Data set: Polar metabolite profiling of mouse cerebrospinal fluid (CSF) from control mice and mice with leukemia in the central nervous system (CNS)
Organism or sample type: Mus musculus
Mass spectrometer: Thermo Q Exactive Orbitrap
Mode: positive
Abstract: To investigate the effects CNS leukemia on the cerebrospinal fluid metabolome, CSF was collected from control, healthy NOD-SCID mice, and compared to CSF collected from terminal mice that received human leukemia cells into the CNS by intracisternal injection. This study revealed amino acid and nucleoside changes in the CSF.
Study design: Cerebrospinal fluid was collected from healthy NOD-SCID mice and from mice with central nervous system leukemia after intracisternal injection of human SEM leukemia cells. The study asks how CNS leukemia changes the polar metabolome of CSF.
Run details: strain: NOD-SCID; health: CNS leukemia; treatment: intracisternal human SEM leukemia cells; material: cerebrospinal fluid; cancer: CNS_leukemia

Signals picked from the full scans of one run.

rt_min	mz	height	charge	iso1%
2.17	699.224	2.6e6	-	-
2.17	305.104	2.4e6	-	-
2.17	599.334	2.1e6	-	-
2.17	128.062	2.1e6	-	-
2.17	573.192	2.0e6	-	-
2.17	638.286	2.0e6	-	-
2.17	224.172	1.8e6	-	-
2.17	236.093	1.8e6	-	-
2.17	204.138	1.7e6	-	-
2.17	169.072	1.5e6	-	-
2.17	305.156	1.5e6	-	-
2.17	231.108	1.3e6	-	-
2.17	486.210	1.3e6	-	-
2.17	154.077	1.0e6	-	-
2.17	138.010	9.6e5	-	-
2.17	91.697	7.8e5	-	-
2.20	165.046	3.0e6	-	-
2.20	402.211	2.7e6	-	-
2.20	572.258	2.2e6	-	-
2.20	153.070	1.3e6	-	-
2.20	402.232	1.1e6	-	-
2.22	151.086	2.3e6	-	-
2.22	182.062	2.1e6	-	-
2.22	129.070	1.5e6	-	-
2.22	227.078	1.4e6	-	-
2.22	168.081	9.6e5	-	-
2.25	226.069	2.0e6	-	-
2.25	248.083	1.9e6	-	-
2.25	192.159	1.9e6	-	-
2.25	224.068	1.8e6	-	-
2.25	464.990	1.4e6	-	-
2.25	470.067	1.1e6	-	-
2.25	460.267	1.1e6	-	-
2.25	170.096	8.5e5	-	-
2.28	312.099	2.2e6	-	-
2.28	181.079	2.0e6	-	-
2.28	339.109	1.9e6	-	-
2.28	372.098	1.6e6	-	-
2.28	352.141	1.5e6	-	-
2.28	179.026	1.3e6	-	-
2.28	596.362	1.3e6	-	-
2.28	167.106	1.1e6	-	-
2.28	272.185	9.2e5	-	-
2.28	224.029	8.3e5	-	-
2.28	379.122	8.1e5	-	-
2.28	169.042	7.1e5	-	-
2.28	91.698	4.8e5	-	-
2.30	298.120	2.7e6	-	-
2.30	153.102	8.5e5	-	-
2.30	388.072	7.7e5	-	-
2.30	164.082	6.4e5	-	-
2.30	174.112	5.1e5	-	-
2.33	595.243	2.4e6	1	38
2.33	177.112	8.9e5	-	-
2.33	218.113	4.8e5	-	-
2.36	212.149	1.5e6	-	-
2.36	221.095	8.6e5	-	-
2.36	102.128	8.1e5	-	-
2.36	220.052	6.5e5	-	-
2.36	181.097	6.2e5	-	-
2.38	142.077	2.9e6	-	-
2.38	236.083	2.6e6	-	-
2.38	342.109	2.5e6	1	21
2.38	138.994	2.0e6	-	-
2.38	186.112	2.0e6	-	-
2.38	211.069	2.0e6	-	-
2.38	441.213	1.9e6	1	32
2.38	242.093	1.8e6	-	-
2.38	240.061	1.6e6	-	-
2.38	679.270	1.6e6	1	42
2.38	326.134	1.6e6	-	-
2.38	219.095	1.5e6	-	-
2.38	270.088	1.5e6	-	-
2.38	589.187	1.4e6	1	41
2.38	228.096	1.3e6	-	-
2.38	239.978	1.2e6	-	-
2.38	156.081	9.3e5	-	-
2.38	244.091	7.6e5	-	-
2.38	181.041	7.0e5	-	-
2.38	132.102	5.5e5	-	-
2.38	345.162	5.3e5	-	-
2.38	204.057	5.2e5	-	-
2.38	314.180	4.3e5	-	-
2.41	241.076	3.0e6	-	-
2.41	321.116	9.6e5	-	-
2.41	328.131	8.6e5	-	-
2.41	415.210	5.5e5	-	-
2.41	224.104	4.2e5	-	-
2.44	221.119	2.4e6	-	-
2.44	201.098	7.7e5	-	-
2.44	221.128	7.4e5	-	-
2.44	111.044	7.4e5	-	-
2.44	191.062	4.2e5	-	-
2.46	327.127	2.3e6	-	-
2.46	249.086	2.3e6	-	-
2.46	244.081	1.8e6	-	-
2.46	242.062	1.3e6	-	-
2.46	283.029	1.3e6	-	-
2.46	141.070	1.3e6	-	-
2.46	221.197	1.1e6	-	-
2.46	243.072	8.6e5	-	-
2.46	167.025	7.5e5	-	-
2.46	140.991	7.1e5	-	-
2.46	167.138	6.8e5	-	-
2.46	199.096	5.5e5	-	-
2.46	184.108	5.3e5	-	-
2.46	434.193	5.1e5	-	-
2.46	377.188	4.7e5	-	-
2.49	340.144	2.1e6	-	-
2.49	414.138	1.5e6	1	42
2.49	117.070	1.5e6	-	-
2.49	173.128	8.0e5	-	-
2.49	191.081	5.5e5	-	-
2.49	242.175	4.3e5	-	-
2.52	413.125	2.5e6	-	-
2.52	120.068	2.3e6	-	-
2.52	214.107	1.6e6	-	-
2.52	124.075	9.9e5	-	-
2.52	221.021	8.6e5	-	-
2.52	271.054	7.9e5	-	-
2.52	395.063	7.7e5	-	-
2.52	135.055	7.0e5	-	-
2.52	126.074	6.5e5	-	-
2.52	242.102	6.5e5	-	-
2.52	414.233	6.3e5	-	-
2.52	272.104	6.2e5	-	-
2.52	225.068	6.2e5	-	-
2.52	211.045	5.4e5	-	-
2.52	125.107	5.0e5	-	-
2.52	445.114	4.1e5	-	-
2.54	167.073	2.7e6	-	-
2.54	167.087	1.8e6	-	-
2.54	139.086	1.6e6	-	-
2.54	181.026	8.9e5	-	-
2.54	239.981	7.9e5	-	-
2.54	613.231	6.4e5	-	-
2.54	412.128	6.1e5	-	-
2.54	167.093	5.1e5	-	-
2.54	230.138	3.7e5	-	-
2.57	167.075	1.6e6	-	-
2.57	193.078	9.4e5	-	-
2.57	114.066	6.5e5	-	-
2.57	85.039	5.7e5	-	-
2.57	167.096	3.8e5	-	-
2.57	271.114	3.2e5	-	-
2.57	141.138	3.1e5	-	-
2.57	169.133	3.1e5	-	-
2.57	332.148	2.9e5	-	-
2.60	97.076	2.2e6	-	-
2.60	172.096	2.0e6	-	-
2.60	244.128	1.4e6	-	-
2.60	123.091	1.1e6	-	-
2.60	325.156	7.1e5	-	-
2.60	341.107	4.9e5	-	-
2.60	227.175	4.4e5	-	-
2.60	254.075	4.2e5	-	-
2.60	253.190	3.9e5	-	-
2.60	289.186	3.8e5	-	-
2.60	293.104	3.5e5	-	-
2.62	279.097	2.8e6	-	-
2.62	138.091	2.6e6	-	-
2.62	172.133	1.6e6	-	-
2.62	157.072	1.5e6	-	-
2.62	239.138	1.0e6	-	-
2.62	133.086	9.0e5	-	-
2.62	148.087	8.8e5	-	-
2.62	294.213	6.5e5	-	-
2.62	229.104	4.7e5	-	-
2.62	116.107	4.6e5	-	-
2.62	263.094	3.8e5	-	-
2.62	332.181	3.6e5	-	-
2.62	357.162	3.1e5	-	-
2.62	194.084	3.1e5	-	-
2.65	219.109	8.6e5	-	-
2.65	273.144	7.9e5	-	-
2.65	216.123	7.6e5	-	-
2.65	224.102	7.6e5	-	-
2.65	214.118	3.9e5	-	-
2.65	155.106	3.5e5	-	-
2.68	110.060	1.1e6	-	-
2.68	259.201	9.4e5	-	-
2.68	227.055	8.7e5	-	-
2.68	238.001	3.0e5	-	-
2.70	89.060	1.7e6	-	-
2.70	165.048	1.2e6	-	-
2.70	189.098	9.2e5	-	-
2.70	273.130	8.5e5	-	-
2.70	295.092	7.5e5	-	-
2.70	308.069	7.4e5	-	-
2.70	183.112	6.2e5	-	-
2.70	127.039	6.0e5	-	-
2.70	339.082	4.2e5	-	-
2.70	313.136	3.1e5	-	-
2.70	238.071	2.7e5	-	-
2.70	163.075	2.5e5	-	-
2.73	250.118	1.6e6	1	23
2.73	196.154	1.4e6	-	-
2.73	256.073	1.1e6	-	-
2.73	155.118	7.6e5	-	-
2.73	127.050	7.5e5	-	-
